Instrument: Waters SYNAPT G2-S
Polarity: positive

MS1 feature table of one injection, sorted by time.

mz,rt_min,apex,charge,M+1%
334.821,14.22,3.5e2,-,-
270.916,14.22,3.0e2,-,-
232.984,14.22,2.8e2,-,-
194.938,14.22,2.8e2,-,-
273.884,14.22,2.1e2,-,-
390.816,14.28,2.8e2,-,-
343.809,14.28,2.2e2,-,-
312.834,14.28,2.2e2,-,-
119.089,14.28,1.7e2,-,-
153.912,14.36,5.1e2,-,-
110.961,14.36,3.9e2,-,-
217.895,14.36,3.0e2,-,-
263.872,14.36,2.5e2,-,-
229.885,14.36,2.2e2,-,-
197.907,14.41,6.7e2,-,-
171.150,14.41,3.9e2,-,-
270.889,14.41,3.5e2,-,-
207.110,14.41,2.3e2,-,-
287.919,14.49,9.0e2,-,-
129.015,14.49,1.7e2,-,-
326.864,14.55,3.4e2,-,-
274.886,14.55,2.3e2,-,-
358.841,14.55,2.2e2,-,-
297.836,14.55,1.9e2,-,-
327.905,14.63,1.8e2,-,-
217.893,14.68,3.1e2,-,-
